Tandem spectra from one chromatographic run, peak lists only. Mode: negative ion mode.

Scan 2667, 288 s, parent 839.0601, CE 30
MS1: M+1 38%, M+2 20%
[173.0418, 98] [193.0519, 194] [313.0762, 148] [343.0819, 500] [393.0251, 524] [423.0398, 1000] [677.1512, 328]

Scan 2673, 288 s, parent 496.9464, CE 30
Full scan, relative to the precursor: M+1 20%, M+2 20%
[193.0475, 140] [313.0351, 218] [314.0426, 688] [416.9911, 1000]

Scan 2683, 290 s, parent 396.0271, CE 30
[100.2994, 121] [284.0257, 430] [299.0520, 1000] [301.0555, 352]

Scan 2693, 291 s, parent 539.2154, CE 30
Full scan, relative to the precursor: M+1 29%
[135.0462, 144] [161.0241, 1000] [179.0366, 190] [495.2260, 463]

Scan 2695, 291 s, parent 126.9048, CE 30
[126.9059, 1000]

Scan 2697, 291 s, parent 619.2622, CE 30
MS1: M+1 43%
[173.0433, 1000] [330.0408, 279]

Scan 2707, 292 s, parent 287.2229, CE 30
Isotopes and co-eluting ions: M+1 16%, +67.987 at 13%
[141.1288, 808] [287.2209, 1000]

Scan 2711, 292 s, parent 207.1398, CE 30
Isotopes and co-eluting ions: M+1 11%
[191.1069, 187] [207.1383, 1000]

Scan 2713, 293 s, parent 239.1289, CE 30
[139.0403, 1000]

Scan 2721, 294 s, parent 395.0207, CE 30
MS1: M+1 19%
[121.0284, 104] [165.0190, 477] [255.0274, 98] [283.0246, 580] [285.0306, 522] [298.0482, 1000] [300.0288, 197] [300.0543, 607] [313.0710, 276] [315.0506, 219] [315.0758, 140]

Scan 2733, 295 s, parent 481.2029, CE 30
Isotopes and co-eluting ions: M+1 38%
[203.0827, 704] [343.0857, 163] [401.2457, 1000] [481.2061, 307]

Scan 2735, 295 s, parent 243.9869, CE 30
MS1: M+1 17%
[186.0349, 447] [226.0279, 358] [227.0312, 365] [242.0215, 1000]

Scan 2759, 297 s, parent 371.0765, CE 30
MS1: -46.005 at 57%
[173.0230, 1000]

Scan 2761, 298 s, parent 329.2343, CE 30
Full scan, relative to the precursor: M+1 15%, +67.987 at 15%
[236.1037, 1000]

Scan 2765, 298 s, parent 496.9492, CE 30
[314.0450, 604] [416.9907, 1000]

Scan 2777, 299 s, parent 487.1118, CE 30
[113.0229, 366] [204.0074, 1000] [314.0419, 571]

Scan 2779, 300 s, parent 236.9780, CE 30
[118.7655, 420] [227.0338, 1000]

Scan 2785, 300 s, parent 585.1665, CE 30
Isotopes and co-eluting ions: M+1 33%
[116.9274, 560] [172.9545, 1000] [232.9748, 196] [499.6769, 126]

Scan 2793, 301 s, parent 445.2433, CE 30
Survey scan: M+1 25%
[233.8657, 1000]

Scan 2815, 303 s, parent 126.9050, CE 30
[126.9045, 1000]

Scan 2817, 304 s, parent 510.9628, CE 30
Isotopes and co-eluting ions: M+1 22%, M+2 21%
[313.0343, 191] [415.9846, 95] [431.0056, 1000]

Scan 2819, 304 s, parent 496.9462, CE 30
[314.0418, 554] [416.9937, 1000]

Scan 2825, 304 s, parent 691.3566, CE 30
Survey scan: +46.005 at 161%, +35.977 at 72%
[293.2096, 1000] [415.1416, 471]

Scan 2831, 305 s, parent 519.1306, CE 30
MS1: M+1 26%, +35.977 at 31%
[193.0496, 1000]

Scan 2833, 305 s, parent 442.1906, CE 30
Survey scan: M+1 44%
[164.0709, 600] [362.2360, 1000]

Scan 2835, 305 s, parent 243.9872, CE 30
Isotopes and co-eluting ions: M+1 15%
[154.0429, 267] [186.0318, 262] [227.0381, 229] [242.0234, 1000]

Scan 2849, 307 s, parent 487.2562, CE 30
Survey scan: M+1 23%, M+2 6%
[204.0076, 1000]

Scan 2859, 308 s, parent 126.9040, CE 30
[126.9031, 1000]

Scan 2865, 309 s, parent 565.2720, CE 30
[256.9984, 249] [565.2712, 1000]

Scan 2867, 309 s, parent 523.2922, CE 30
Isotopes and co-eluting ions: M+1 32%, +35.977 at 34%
[161.0236, 729] [431.2418, 1000] [449.2519, 602] [523.2953, 926]

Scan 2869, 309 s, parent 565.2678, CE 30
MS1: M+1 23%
[257.0011, 147] [565.2706, 1000]

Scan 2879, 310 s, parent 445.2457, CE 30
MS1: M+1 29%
[125.0967, 1000]

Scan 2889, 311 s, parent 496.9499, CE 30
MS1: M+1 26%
[313.0353, 396] [314.0417, 649] [416.9890, 1000]

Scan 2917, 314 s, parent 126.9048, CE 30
[126.9045, 1000]

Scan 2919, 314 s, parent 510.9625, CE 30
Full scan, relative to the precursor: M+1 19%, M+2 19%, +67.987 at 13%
[313.0368, 158] [415.9865, 87] [431.0065, 1000]

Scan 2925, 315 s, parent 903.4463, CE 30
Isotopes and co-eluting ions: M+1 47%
[138.8062, 69] [903.4491, 1000]

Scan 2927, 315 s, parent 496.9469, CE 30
[314.0443, 459] [416.9907, 1000]

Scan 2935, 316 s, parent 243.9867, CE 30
[227.0345, 329] [241.0136, 286] [242.0217, 1000]

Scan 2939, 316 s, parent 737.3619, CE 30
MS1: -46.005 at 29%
[293.2141, 625] [305.0899, 241] [397.1354, 1000] [415.1439, 547]

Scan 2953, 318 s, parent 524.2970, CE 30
[161.0247, 514] [162.0280, 534] [432.2473, 1000] [450.2599, 537] [524.2966, 526]

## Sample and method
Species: Ipomoea batatas
Acquired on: Shimadzu LCMS-9030
Sample: material: leaves; method: reversed-phase C18, negative mode, Shimadzu LCMS-9030 qTOF; extract: 80% methanol; strain: Atacama; chromatography: Reversed phase; Shim pack Velox C18 (100 x 2.1 mm, 2.7 um)
Dataset: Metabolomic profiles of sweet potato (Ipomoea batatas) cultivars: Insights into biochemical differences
